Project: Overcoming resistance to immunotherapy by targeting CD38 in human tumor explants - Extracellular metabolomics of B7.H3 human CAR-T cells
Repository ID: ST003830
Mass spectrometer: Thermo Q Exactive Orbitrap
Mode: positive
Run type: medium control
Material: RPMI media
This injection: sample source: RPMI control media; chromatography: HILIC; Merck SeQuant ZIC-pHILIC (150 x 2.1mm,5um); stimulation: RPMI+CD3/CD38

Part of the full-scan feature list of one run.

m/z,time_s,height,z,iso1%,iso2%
139.087,257,9.7e5,-,-,-
206.103,257,9.3e5,-,-,-
123.067,257,9.3e5,-,-,-
194.104,257,8.8e5,-,-,-
158.118,257,8.7e5,-,-,-
168.113,257,8.5e5,-,-,-
168.077,257,8.5e5,-,-,-
165.077,257,8.4e5,-,-,-
164.082,257,7.9e5,-,-,-
142.098,257,7.7e5,-,-,-
175.098,257,7.6e5,-,-,-
100.076,257,7.5e5,-,-,-
126.103,257,7.4e5,-,-,-
97.076,257,7.2e5,-,-,-
183.088,257,6.8e5,-,-,-
218.103,257,6.0e5,-,-,-
130.098,257,5.9e5,-,-,-
150.103,257,5.8e5,-,-,-
178.109,257,5.5e5,-,-,-
165.114,257,5.4e5,-,-,-
143.076,257,5.3e5,-,-,-
192.087,257,5.1e5,-,-,-
186.087,257,5.1e5,-,-,-
264.144,257,5.0e5,-,-,-
203.053,257,4.7e5,-,-,-
87.055,257,4.2e5,-,-,-
180.113,257,4.2e5,-,-,-
111.092,257,3.6e5,-,-,-
490.121,258,5.5e5,-,-,-
331.130,258,4.2e5,-,-,-
440.149,260,1.1e6,-,-,-
160.097,260,5.7e5,-,-,-
250.092,261,2.2e6,-,-,-
107.060,261,1.1e6,-,-,-
298.103,261,6.8e5,-,-,-
144.079,261,6.6e5,-,-,-
367.139,261,4.9e5,-,-,-
222.087,262,1.4e6,-,-,-
347.083,262,6.7e5,-,-,-
254.114,262,4.5e5,-,-,-
204.087,263,1.9e6,-,-,-
134.027,263,1.6e6,-,-,-
136.062,263,1.4e6,-,-,-
230.114,263,9.5e5,-,-,-
408.167,263,7.2e5,-,-,-
143.077,263,4.0e5,-,-,-
242.100,264,3.5e6,1,13,-
186.076,264,2.2e6,-,-,-
297.108,264,1.5e6,-,-,-
85.076,264,1.4e6,-,-,-
324.092,264,1.3e6,-,-,-
184.097,264,1.1e6,-,-,-
312.105,264,1.1e6,-,-,-
329.093,264,8.2e5,-,-,-
187.072,264,7.7e5,-,-,-
252.090,264,7.3e5,-,-,-
407.183,264,6.1e5,-,-,-
393.069,264,5.4e5,-,-,-
275.139,264,4.9e5,-,-,-
271.093,264,4.8e5,-,-,-
523.222,264,4.2e5,-,-,-
159.092,264,3.9e5,-,-,-
90.055,264,3.7e5,-,-,-
202.108,265,2.3e6,-,-,-
137.082,265,2.1e6,-,-,-
140.082,265,2.1e6,-,-,-
122.071,265,1.9e6,-,-,-
110.071,265,1.8e6,-,-,-
136.087,265,1.5e6,-,-,-
151.098,265,1.3e6,-,-,-
193.109,265,1.0e6,-,-,-
149.082,265,1.0e6,-,-,-
217.119,265,8.1e5,-,-,-
126.074,265,7.8e5,-,-,-
167.093,265,7.7e5,-,-,-
246.114,265,7.3e5,-,-,-
148.087,265,6.9e5,-,-,-
176.092,265,6.4e5,-,-,-
178.098,265,5.4e5,-,-,-
221.115,265,4.9e5,-,-,-
223.119,265,4.1e5,-,-,-
199.072,265,4.0e5,-,-,-
259.129,265,3.8e5,-,-,-
353.087,267,7.3e5,-,-,-
323.095,267,3.7e5,-,-,-
126.055,268,2.9e6,1,7,-
727.208,268,2.2e6,1,39,-
597.205,268,2.0e6,1,29,-
166.050,268,8.2e5,-,-,-
244.118,268,5.6e5,-,-,-
157.061,268,4.5e5,-,-,-
550.197,269,1.5e6,-,-,-
467.196,269,1.3e6,1,35,-
261.108,269,1.3e6,-,-,-
353.146,269,8.6e5,-,-,-
356.125,269,5.3e5,-,-,-
330.145,269,4.7e5,-,-,-
340.114,269,3.9e5,-,-,-
210.134,270,3.0e6,1,10,-
403.183,270,2.9e6,-,-,-
146.118,270,1.7e6,-,-,-
311.132,270,1.5e6,1,22,-
397.081,270,1.5e6,1,23,-
198.080,270,8.9e5,-,-,-
198.096,270,7.3e5,-,-,-
377.105,270,5.2e5,-,-,-
308.115,270,4.3e5,-,-,-
412.116,270,4.2e5,-,-,-
267.109,270,4.2e5,-,-,-
322.176,270,4.2e5,-,-,-
220.069,270,4.1e5,-,-,-
315.098,270,3.7e5,-,-,-
214.071,271,1.6e6,-,-,-
173.092,271,1.1e6,-,-,-
114.052,271,7.8e5,-,-,-
221.092,271,3.8e5,-,-,-
203.082,271,3.5e5,-,-,-
164.118,272,5.1e5,-,-,-
350.121,273,6.1e5,-,-,-
166.073,275,2.3e6,-,-,-
199.085,275,1.7e6,-,-,-
114.060,275,1.1e6,-,-,-
404.186,275,4.0e5,-,-,-
352.198,275,3.8e5,-,-,-
86.071,278,2.7e6,-,-,-
129.066,278,2.5e6,-,-,-
228.122,278,1.7e6,-,-,-
198.097,278,9.8e5,-,-,-
249.107,278,4.9e5,-,-,-
184.061,278,4.2e5,-,-,-
402.115,279,2.4e6,1,22,-
339.141,279,2.0e6,-,-,-
98.071,279,1.6e6,-,-,-
333.177,279,9.8e5,-,-,-
311.038,279,7.4e5,-,-,-
488.158,279,7.2e5,-,-,-
137.082,279,5.0e5,-,-,-
114.072,280,3.5e6,-,-,-
114.098,280,2.5e6,-,-,-
128.034,280,7.7e5,-,-,-
438.181,280,6.0e5,-,-,-
441.198,280,5.2e5,-,-,-
241.155,281,3.1e6,-,-,-
114.100,281,2.5e6,-,-,-
114.080,281,9.9e5,-,-,-
118.065,283,3.3e6,-,-,-
155.093,283,7.5e5,-,-,-
115.072,283,6.7e5,-,-,-
125.082,283,3.9e5,-,-,-
469.195,284,1.1e6,-,-,-
468.183,284,8.0e5,-,-,-
230.158,284,7.3e5,-,-,-
212.103,284,6.3e5,-,-,-
137.071,284,5.1e5,-,-,-
420.170,284,4.6e5,-,-,-
278.087,285,2.1e6,-,-,-
101.071,286,1.1e6,-,-,-
170.093,286,9.7e5,-,-,-
152.022,286,5.7e5,-,-,-
96.056,286,5.1e5,-,-,-
128.082,286,4.5e5,-,-,-
221.092,286,3.9e5,-,-,-
407.214,286,3.7e5,-,-,-
163.098,286,3.7e5,-,-,-
242.158,286,3.6e5,-,-,-
155.107,286,3.5e5,-,-,-
120.076,287,3.1e6,-,-,-
237.087,287,9.9e5,-,-,-
508.186,287,4.9e5,-,-,-
226.082,288,2.1e6,-,-,-
597.205,288,2.0e6,1,26,-
174.058,288,1.8e6,-,-,-
217.064,288,9.8e5,-,-,-
728.210,288,9.4e5,-,-,-
233.096,288,5.1e5,-,-,-
91.054,289,2.1e6,-,-,-
455.139,289,1.5e6,-,-,-
120.073,289,8.2e5,-,-,-
189.070,289,6.6e5,-,-,-
519.199,289,6.6e5,-,-,-
267.077,289,6.6e5,-,-,-
91.053,289,4.8e5,-,-,-
222.122,289,4.5e5,-,-,-
353.139,291,2.4e6,-,-,-
166.098,291,1.6e6,-,-,-
392.076,291,1.1e6,-,-,-
102.046,291,6.6e5,-,-,-
352.941,291,6.2e5,-,-,-
88.278,291,5.2e5,-,-,-
108.053,291,4.0e5,-,-,-
331.109,292,3.0e6,-,-,-
250.092,292,2.5e6,-,-,-
128.053,292,1.7e6,-,-,-
518.196,292,1.1e6,-,-,-
88.076,292,9.5e5,-,-,-
263.121,292,9.0e5,-,-,-
79.054,292,8.1e5,-,-,-
298.114,292,7.8e5,-,-,-
464.162,292,5.8e5,-,-,-
271.093,292,4.3e5,-,-,-
121.078,293,2.9e6,-,-,-
311.123,293,2.2e6,-,-,-
210.050,293,1.4e6,-,-,-
268.133,293,1.2e6,-,-,-
148.076,293,9.9e5,-,-,-
687.214,293,7.5e5,-,-,-
199.117,293,5.9e5,-,-,-
172.080,293,5.9e5,-,-,-
489.782,293,5.5e5,-,-,-
220.043,293,4.6e5,-,-,-
337.102,293,4.0e5,-,-,-
114.037,294,2.7e6,-,-,-
727.209,294,2.6e6,-,-,-
91.054,294,1.8e6,-,-,-
77.039,294,1.5e6,-,-,-
377.094,294,1.1e6,-,-,-
105.070,294,8.7e5,-,-,-
152.108,294,8.2e5,-,-,-
393.070,294,7.5e5,-,-,-
420.202,294,4.8e5,-,-,-
104.062,294,3.7e5,-,-,-
128.101,295,3.6e6,-,-,-
705.226,295,3.0e6,1,43,-
550.198,295,2.3e6,1,28,-
230.114,295,2.0e6,-,-,-
119.073,295,1.3e6,-,-,-
166.142,295,1.3e6,-,-,-
247.092,295,1.3e6,-,-,-
347.137,295,1.2e6,-,-,-
404.218,295,1.1e6,-,-,-
353.146,295,1.0e6,-,-,-
177.103,295,7.6e5,-,-,-
102.046,295,7.6e5,-,-,-
93.070,295,5.8e5,-,-,-
118.067,295,5.2e5,-,-,-
181.080,295,4.9e5,-,-,-
207.113,296,2.9e6,-,-,-
353.094,296,2.5e6,-,-,-
121.065,296,1.2e6,-,-,-
166.062,296,9.9e5,-,-,-
162.039,296,8.8e5,-,-,-
174.113,296,8.3e5,-,-,-
481.175,296,7.6e5,-,-,-
158.090,296,6.2e5,-,-,-
169.084,296,5.6e5,-,-,-
560.207,298,2.0e6,1,33,-
353.098,298,1.7e6,-,-,-
120.089,298,1.0e6,-,-,-
189.124,298,7.1e5,-,-,-
332.112,298,6.4e5,-,-,-
130.050,298,5.1e5,-,-,-
178.118,298,5.1e5,-,-,-
395.127,299,2.3e6,1,22,-
166.111,299,9.2e5,-,-,-
234.149,299,8.5e5,-,-,-
253.131,299,7.7e5,-,-,-
120.096,299,7.5e5,-,-,-
356.125,299,6.7e5,-,-,-
120.090,299,6.2e5,-,-,-
347.104,299,5.9e5,-,-,-
270.109,299,4.2e5,-,-,-
166.106,299,4.2e5,-,-,-
444.126,299,4.0e5,-,-,-
307.111,300,1.6e6,-,-,-
222.080,300,4.8e5,-,-,-
182.081,300,3.9e5,-,-,-
325.154,301,2.2e6,1,22,-
325.122,301,1.8e6,-,-,-
398.128,301,1.2e6,-,-,-
137.082,301,8.4e5,-,-,-
113.071,301,7.4e5,-,-,-
158.093,301,6.2e5,-,-,-
417.110,301,5.2e5,-,-,-
121.087,301,4.7e5,-,-,-
168.113,301,4.5e5,-,-,-
114.068,301,4.3e5,-,-,-
242.077,301,4.1e5,-,-,-
193.109,301,3.8e5,-,-,-
243.098,301,3.7e5,-,-,-
182.093,301,3.6e5,-,-,-
125.082,302,5.3e5,-,-,-
198.078,303,5.9e5,-,-,-
320.151,303,5.8e5,-,-,-
173.045,304,1.9e6,-,-,-
200.092,304,1.1e6,-,-,-
192.102,304,5.3e5,-,-,-
162.076,304,4.6e5,-,-,-
202.181,304,4.1e5,-,-,-
353.291,304,3.7e5,-,-,-
258.134,306,2.7e6,-,-,-
415.099,306,1.5e6,-,-,-
155.034,306,1.4e6,-,-,-
144.066,306,1.4e6,-,-,-
157.061,306,1.2e6,-,-,-
245.113,306,1.2e6,-,-,-
290.087,306,6.7e5,-,-,-
172.097,306,5.8e5,-,-,-
340.114,306,3.8e5,-,-,-
230.139,307,2.0e6,-,-,-
213.099,307,1.5e6,1,12,-
248.149,307,1.2e6,-,-,-
98.071,307,1.2e6,-,-,-
73.076,307,1.2e6,-,-,-
114.055,307,1.0e6,-,-,-
189.074,307,7.4e5,-,-,-
176.092,307,7.0e5,-,-,-
137.038,307,6.1e5,-,-,-
212.103,307,5.3e5,-,-,-
229.082,307,4.5e5,-,-,-
97.076,307,4.4e5,-,-,-
201.124,308,1.4e6,-,-,-
129.066,308,1.2e6,-,-,-
195.077,308,1.1e6,-,-,-
147.085,308,8.8e5,-,-,-
199.072,308,5.2e5,-,-,-
120.102,308,4.4e5,-,-,-
112.040,308,4.4e5,-,-,-
164.067,308,4.0e5,-,-,-
158.081,308,3.9e5,-,-,-
204.087,309,2.8e6,1,11,-
186.076,309,2.4e6,-,-,-
137.039,309,9.1e5,-,-,-
329.093,309,7.9e5,-,-,-
122.071,310,9.4e5,-,-,-
183.077,310,8.9e5,-,-,-
312.152,310,7.9e5,-,-,-
510.225,310,7.2e5,-,-,-
128.082,310,5.7e5,-,-,-
146.980,310,4.9e5,-,-,-
127.050,310,4.7e5,-,-,-
87.064,310,4.4e5,-,-,-
151.098,310,4.0e5,-,-,-
232.101,311,1.5e6,-,-,-
142.069,311,7.6e5,-,-,-
151.087,311,5.3e5,-,-,-
153.066,311,4.2e5,-,-,-
511.138,311,4.0e5,-,-,-
296.160,312,1.9e6,1,14,-
139.098,312,1.5e6,-,-,-
242.114,312,9.9e5,-,-,-
166.098,312,9.1e5,-,-,-
240.109,312,7.9e5,-,-,-
138.055,312,7.8e5,-,-,-
207.124,312,5.1e5,-,-,-
174.076,312,4.3e5,-,-,-
109.101,312,4.3e5,-,-,-
127.087,312,4.0e5,-,-,-
201.087,314,3.3e6,-,-,-
228.098,314,3.0e6,1,13,-
137.041,314,2.1e6,-,-,-
394.188,314,1.3e6,-,-,-
123.081,314,1.3e6,-,-,-
364.136,314,1.2e6,-,-,-
73.076,314,1.0e6,-,-,-
203.103,314,9.9e5,-,-,-
137.088,314,7.3e5,-,-,-
132.066,314,5.6e5,-,-,-
128.107,314,5.5e5,-,-,-
168.066,314,4.8e5,-,-,-
248.094,314,4.7e5,-,-,-
220.082,314,4.4e5,-,-,-
184.061,314,4.4e5,-,-,-
178.123,314,4.2e5,-,-,-
279.159,314,3.6e5,-,-,-
231.149,314,3.6e5,-,-,-
134.081,314,3.6e5,-,-,-
259.137,314,3.5e5,-,-,-
128.071,315,1.8e6,-,-,-
314.088,315,1.2e6,-,-,-
144.982,315,1.1e6,-,-,-
156.066,315,9.1e5,-,-,-
313.092,315,5.4e5,-,-,-
168.138,315,5.3e5,-,-,-
183.069,315,5.0e5,-,-,-
210.114,315,4.6e5,-,-,-
283.140,315,4.1e5,-,-,-
455.189,315,3.6e5,-,-,-
216.087,315,3.5e5,-,-,-
392.288,315,3.5e5,-,-,-
175.002,316,1.8e6,-,-,-
102.055,316,1.6e6,-,-,-
154.098,316,1.1e6,-,-,-
124.063,316,8.9e5,-,-,-
123.040,316,8.2e5,-,-,-
273.084,316,7.9e5,-,-,-
278.149,316,7.2e5,-,-,-
252.034,316,7.0e5,-,-,-
95.060,316,6.3e5,-,-,-
110.035,316,6.2e5,-,-,-
89.071,316,5.9e5,-,-,-
109.076,316,5.2e5,-,-,-
186.160,316,5.1e5,-,-,-
218.102,316,4.7e5,-,-,-
158.093,316,4.7e5,-,-,-
185.056,316,4.6e5,-,-,-
282.118,316,4.3e5,-,-,-
168.063,316,4.2e5,-,-,-
87.055,316,3.9e5,-,-,-
84.064,316,3.8e5,-,-,-
84.045,316,3.8e5,-,-,-
